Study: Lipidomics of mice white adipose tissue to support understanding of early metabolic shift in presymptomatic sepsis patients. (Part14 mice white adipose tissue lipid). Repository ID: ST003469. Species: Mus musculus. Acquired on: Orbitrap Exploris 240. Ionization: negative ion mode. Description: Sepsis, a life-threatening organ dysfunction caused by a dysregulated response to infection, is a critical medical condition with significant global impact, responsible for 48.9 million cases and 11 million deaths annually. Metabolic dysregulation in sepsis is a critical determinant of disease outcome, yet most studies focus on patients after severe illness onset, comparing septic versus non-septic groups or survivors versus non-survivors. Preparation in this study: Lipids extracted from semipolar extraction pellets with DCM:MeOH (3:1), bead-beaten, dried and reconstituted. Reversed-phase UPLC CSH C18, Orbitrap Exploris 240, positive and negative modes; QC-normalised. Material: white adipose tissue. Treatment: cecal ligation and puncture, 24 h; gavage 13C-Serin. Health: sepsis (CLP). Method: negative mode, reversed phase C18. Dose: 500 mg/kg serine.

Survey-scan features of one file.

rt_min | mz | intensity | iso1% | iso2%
3.47 | 373.045 | 2.0e5 | - | -
3.48 | 673.098 | 1.3e6 | - | -
3.48 | 593.122 | 1.1e6 | 50 | 31
3.48 | 759.004 | 6.2e5 | 73 | 77
3.48 | 639.127 | 4.5e5 | 48 | -
3.48 | 769.032 | 4.2e5 | - | -
3.48 | 701.026 | 3.8e5 | 66 | 87
3.48 | 1224.273 | 3.2e5 | 102 | -
3.48 | 1274.198 | 3.2e5 | 125 | -
3.48 | 743.141 | 3.1e5 | 59 | -
3.48 | 1116.212 | 3.0e5 | 69 | -
3.48 | 449.043 | 2.9e5 | 25 | -
3.48 | 683.135 | 2.9e5 | 67 | 55
3.48 | 806.038 | 2.9e5 | 48 | -
3.48 | 595.098 | 2.8e5 | - | -
3.48 | 825.043 | 2.8e5 | 59 | -
3.48 | 203.074 | 2.8e5 | - | -
3.48 | 770.107 | 2.7e5 | - | -
3.48 | 773.971 | 2.6e5 | 63 | -
3.48 | 1223.270 | 2.1e5 | - | -
3.48 | 956.261 | 2.1e5 | 92 | 104
3.48 | 1206.261 | 2.0e5 | 71 | -
3.48 | 201.071 | 1.9e5 | - | -
3.48 | 670.116 | 1.8e5 | - | -
3.48 | 1115.211 | 1.8e5 | - | -
3.48 | 757.012 | 1.7e5 | - | -
3.48 | 227.493 | 1.6e5 | - | -
3.48 | 712.068 | 1.6e5 | - | -
3.48 | 929.981 | 1.5e5 | - | -
3.49 | 203.087 | 7.5e5 | - | -
3.49 | 770.032 | 3.6e5 | 62 | -
3.49 | 796.009 | 3.4e5 | 72 | 86
3.49 | 641.105 | 3.1e5 | 35 | 38
3.49 | 771.109 | 2.6e5 | 57 | -
3.49 | 824.042 | 2.6e5 | - | -
3.49 | 762.076 | 2.4e5 | 72 | -
3.49 | 700.019 | 2.1e5 | - | -
3.49 | 771.977 | 1.6e5 | 69 | -
3.49 | 696.149 | 1.5e5 | 69 | -
3.52 | 970.276 | 2.6e5 | 67 | 87
